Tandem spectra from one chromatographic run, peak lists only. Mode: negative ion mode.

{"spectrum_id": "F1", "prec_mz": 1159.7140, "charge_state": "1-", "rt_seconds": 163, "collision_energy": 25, "Mz": [112.9847,228.0628,283.2644,508.3406,568.3593], "rel": [999,35,83,214,22]}

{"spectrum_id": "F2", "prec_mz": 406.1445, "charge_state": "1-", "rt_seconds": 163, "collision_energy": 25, "Mz": [94.9858,99.9249,116.9271,144.9168,244.8383,301.2323,338.2697], "rel": [128,260,146,176,124,292,999]}

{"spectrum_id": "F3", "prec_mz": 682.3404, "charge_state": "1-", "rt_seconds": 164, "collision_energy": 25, "Mz": [83.0839,100.9321,115.9196,130.9823,158.9754,193.0652,301.2202,320.1747,523.4738], "rel": [45,79,724,86,999,45,84,47,63]}

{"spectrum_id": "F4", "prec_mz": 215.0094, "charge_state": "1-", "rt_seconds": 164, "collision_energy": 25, "Mz": [214.9609,214.9702,215.0093,215.0587,215.1284], "rel": [8,6,999,7,9]}

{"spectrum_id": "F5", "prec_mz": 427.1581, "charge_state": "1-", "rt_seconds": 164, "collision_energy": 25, "Mz": [99.9247,100.9326,115.9197,116.9276,164.0708,165.0743,239.0018,409.1480,423.1272,427.1586], "rel": [979,106,999,405,167,83,83,119,120,824]}

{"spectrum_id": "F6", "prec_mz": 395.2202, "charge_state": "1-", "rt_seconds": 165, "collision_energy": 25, "Mz": [95.8793,106.0623,106.8940,229.1963,263.8664,283.2431,301.2261,327.2331,327.2743,395.2166], "rel": [25,23,23,82,22,459,35,999,214,411]}

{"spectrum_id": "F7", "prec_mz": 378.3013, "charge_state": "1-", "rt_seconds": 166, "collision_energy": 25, "Mz": [99.9246,116.0707,116.9275,334.3112,378.3013], "rel": [53,466,11,36,999]}

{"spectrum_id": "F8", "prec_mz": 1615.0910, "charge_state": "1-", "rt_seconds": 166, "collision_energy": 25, "Mz": [224.0678,228.5345,283.2643,284.2674,508.3410,509.3443,568.3632,569.3623], "rel": [32,26,373,108,999,503,95,61]}

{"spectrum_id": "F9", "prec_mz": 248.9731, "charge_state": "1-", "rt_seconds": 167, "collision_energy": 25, "Mz": [248.9730,249.0344,249.1503,249.1854], "rel": [999,13,8,17]}

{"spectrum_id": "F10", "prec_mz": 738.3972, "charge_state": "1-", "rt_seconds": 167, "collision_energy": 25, "Mz": [99.9247,115.9197,116.9276,215.0092,374.1354,406.1231,410.1552,411.1658,424.1366,738.3936], "rel": [999,454,274,194,150,126,824,118,232,702]}

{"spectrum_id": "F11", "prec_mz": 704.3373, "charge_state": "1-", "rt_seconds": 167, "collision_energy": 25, "Mz": [99.9246,112.9846,115.9195,165.1280,180.9716,255.2326,301.1996,301.2348,377.1412,427.1581], "rel": [36,999,42,104,84,49,26,44,122,73]}

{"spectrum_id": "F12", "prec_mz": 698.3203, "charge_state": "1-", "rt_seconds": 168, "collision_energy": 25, "Mz": [146.9602,168.0699,174.9553,279.3236,301.2369], "rel": [250,22,999,23,22]}

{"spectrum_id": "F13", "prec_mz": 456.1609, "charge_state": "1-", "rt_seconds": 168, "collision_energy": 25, "Mz": [99.9249,115.9198,116.9277,162.8149,226.7488,249.0145,301.2013,301.2368,426.1510], "rel": [999,302,272,80,211,85,122,177,117]}

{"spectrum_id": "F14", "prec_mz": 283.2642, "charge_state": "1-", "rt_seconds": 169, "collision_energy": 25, "Mz": [229.1956,265.1805,283.2667], "rel": [7,7,999]}

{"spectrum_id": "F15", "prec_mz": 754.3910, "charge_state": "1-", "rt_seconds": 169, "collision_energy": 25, "Mz": [99.9248,100.9327,115.9197,116.9275,220.9906,239.0012,409.1485,423.1275,427.1582,441.1398], "rel": [471,47,510,195,30,51,112,108,999,35]}

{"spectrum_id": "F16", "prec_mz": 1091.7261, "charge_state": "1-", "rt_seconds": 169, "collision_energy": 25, "Mz": [224.0689,283.2642,508.3408,568.3625], "rel": [28,344,999,83]}

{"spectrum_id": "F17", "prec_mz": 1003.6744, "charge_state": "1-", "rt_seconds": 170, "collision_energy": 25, "Mz": [196.0376,283.2641,480.3094], "rel": [58,694,999]}

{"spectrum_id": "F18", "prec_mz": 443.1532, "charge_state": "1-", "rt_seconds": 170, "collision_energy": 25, "Mz": [99.9247,113.0237,115.9198,116.9276,187.0411,301.2207,375.1438,407.1314,411.1636,425.1436], "rel": [573,113,999,611,86,97,242,113,276,228]}

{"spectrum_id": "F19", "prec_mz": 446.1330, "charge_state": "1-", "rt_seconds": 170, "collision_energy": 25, "Mz": [99.9248,115.9198,116.9277,118.8987,134.8932,150.8892,301.2037,301.2433,410.1535,446.1335], "rel": [65,77,75,999,49,56,58,44,79,214]}

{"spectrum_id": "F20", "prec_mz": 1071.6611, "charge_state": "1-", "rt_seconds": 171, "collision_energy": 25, "Mz": [196.0378,283.2640,480.2287,480.3096,548.2969], "rel": [31,392,23,999,173]}

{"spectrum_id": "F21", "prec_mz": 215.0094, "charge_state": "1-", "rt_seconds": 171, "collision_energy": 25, "Mz": [214.9608,214.9701,215.0093,215.0480,215.0578,215.1276], "rel": [8,5,999,6,6,10]}

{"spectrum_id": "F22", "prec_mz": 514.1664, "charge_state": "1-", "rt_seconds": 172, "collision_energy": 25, "Mz": [99.9247,100.9326,115.9198,116.9275,144.9224,175.9416,240.9805,272.9708,322.0516,514.1684], "rel": [999,145,889,280,203,168,407,885,229,243]}

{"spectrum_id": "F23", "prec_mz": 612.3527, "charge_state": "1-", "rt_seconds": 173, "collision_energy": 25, "Mz": [152.9953,196.0379,268.0593,283.2652,327.2324,480.3096,522.3220,552.3126,566.2701,612.3524], "rel": [82,78,129,737,160,999,93,146,43,834]}

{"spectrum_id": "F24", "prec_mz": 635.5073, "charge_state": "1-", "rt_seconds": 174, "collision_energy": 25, "Mz": [255.2328,255.2779,256.2354,635.5076], "rel": [695,14,24,999]}

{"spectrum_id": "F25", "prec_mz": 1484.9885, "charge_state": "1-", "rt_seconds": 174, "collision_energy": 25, "Mz": [196.0374,228.8987,283.2639,301.2181,480.2285,480.3092], "rel": [38,21,425,29,28,999]}

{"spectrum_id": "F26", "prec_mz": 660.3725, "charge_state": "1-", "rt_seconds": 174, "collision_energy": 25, "Mz": [119.0497,157.9569,279.2304,283.2644,301.2322,480.3109], "rel": [84,107,113,790,204,999]}

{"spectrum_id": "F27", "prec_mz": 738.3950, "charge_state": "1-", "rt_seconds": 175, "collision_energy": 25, "Mz": [99.9247,115.9198,116.9276,374.1354,392.1451,406.1248,410.1560,411.1643,424.1366,738.3964], "rel": [999,400,284,184,138,157,903,214,252,731]}

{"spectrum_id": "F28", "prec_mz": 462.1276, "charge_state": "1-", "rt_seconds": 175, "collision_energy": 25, "Mz": [99.9248,115.9201,116.9275,134.8938,148.0425,196.0372,234.7439,265.2537,301.2182,427.1613], "rel": [999,633,320,642,868,244,236,717,233,389]}

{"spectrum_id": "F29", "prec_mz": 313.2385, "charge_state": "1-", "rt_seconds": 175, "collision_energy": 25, "Mz": [75.0077,119.8739,193.0172,227.8495,255.2334,269.2136,295.2284,301.2375,313.2366], "rel": [999,62,57,135,409,140,63,80,977]}

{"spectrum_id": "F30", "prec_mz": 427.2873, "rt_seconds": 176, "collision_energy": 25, "Mz": [99.9247,100.9325,115.9197,116.9276,220.9913,239.0016,255.2327,409.1473,423.1270,427.2915], "rel": [999,195,983,443,47,63,201,126,119,211]}

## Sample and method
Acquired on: Thermo Q Exactive Plus Orbitrap
Run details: method: negative mode, reversed phase C18; run type: pooled QC; chromatography: Reversed phase; ACQUITY UPLC CSH C18 (100 x 2.1mm,1.7um); material: Liver
Project: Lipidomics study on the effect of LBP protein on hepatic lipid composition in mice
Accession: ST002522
